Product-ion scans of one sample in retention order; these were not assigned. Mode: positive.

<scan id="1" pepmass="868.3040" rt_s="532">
<peak_mz>628.218 627.206 471.161 422.157 421.147 266.114 265.108 215.091 207.059 157.058</peak_mz>
<RelativeIntensity>13 31 20 27 52 17 66 100 9 9</RelativeIntensity>
</scan>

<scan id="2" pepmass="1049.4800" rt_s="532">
<peak_mz>1049.465 1031.351 958.342 880.902 711.312 604.323 368.166 368.148 367.155 345.168</peak_mz>
<RelativeIntensity>100 1 1 4 22 1 2 2 7 1</RelativeIntensity>
</scan>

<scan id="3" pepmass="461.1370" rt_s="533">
<peak_mz>380.108 379.111 361.136 319.155 296.334 296.312 264.960 259.136 167.034 159.125</peak_mz>
<RelativeIntensity>33 100 42 13 20 13 12 14 21 15</RelativeIntensity>
</scan>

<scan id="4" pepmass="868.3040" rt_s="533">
<peak_mz>868.292 833.258 628.209 627.201 421.166 421.146 265.107 215.100 215.089 207.064</peak_mz>
<RelativeIntensity>22 13 13 22 15 59 100 56 93 27</RelativeIntensity>
</scan>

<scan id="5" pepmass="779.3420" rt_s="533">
<peak_mz>779.343 736.364 735.355 717.270 710.062 595.322 576.817 437.216 367.148 313.063</peak_mz>
<RelativeIntensity>100 4 11 5 2 2 2 2 4 2</RelativeIntensity>
</scan>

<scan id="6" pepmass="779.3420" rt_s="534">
<peak_mz>779.343 774.014 736.374 735.358 497.171 367.155 291.161 288.240 219.135 169.069</peak_mz>
<RelativeIntensity>100 5 3 12 4 12 4 3 3 2</RelativeIntensity>
</scan>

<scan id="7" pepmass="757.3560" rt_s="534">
<peak_mz>757.361 677.407 660.402 659.422 659.391 578.393 577.396 577.374 439.108 387.177</peak_mz>
<RelativeIntensity>76 26 9 18 58 27 100 25 9 10</RelativeIntensity>
</scan>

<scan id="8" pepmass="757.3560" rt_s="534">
<peak_mz>757.364 699.303 660.411 659.400 640.345 617.208 578.403 577.394 413.249 367.161</peak_mz>
<RelativeIntensity>100 9 17 34 8 8 10 59 6 10</RelativeIntensity>
</scan>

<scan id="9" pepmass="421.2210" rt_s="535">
<peak_mz>380.201 377.224 277.160 274.089 259.219 245.130 241.131 205.091 123.126 113.053</peak_mz>
<RelativeIntensity>67 57 68 60 100 70 49 76 62 56</RelativeIntensity>
</scan>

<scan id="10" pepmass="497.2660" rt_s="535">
<peak_mz>480.279 479.296 479.274 470.297 469.294 451.289 438.275 437.273 419.262 147.115</peak_mz>
<RelativeIntensity>27 32 100 12 60 12 16 18 15 15</RelativeIntensity>
</scan>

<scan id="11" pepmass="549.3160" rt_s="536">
<peak_mz>539.086 532.250 418.197 402.178 401.173 383.162 331.142 327.179 230.203 123.042</peak_mz>
<RelativeIntensity>47 100 66 56 68 56 69 56 84 56</RelativeIntensity>
</scan>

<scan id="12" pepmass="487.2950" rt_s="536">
<peak_mz>447.272 373.272 365.126 363.811 361.329 347.142 277.114 269.227 188.161 133.069</peak_mz>
<RelativeIntensity>100 36 34 32 29 30 40 28 28 28</RelativeIntensity>
</scan>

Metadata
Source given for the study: cover crops
Preparation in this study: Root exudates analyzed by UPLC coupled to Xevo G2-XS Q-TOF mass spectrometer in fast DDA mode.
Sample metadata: material: root exudate
Title: CoverCrop RootExudates LCMS/MS DDA
Keywords: cover crops
Repository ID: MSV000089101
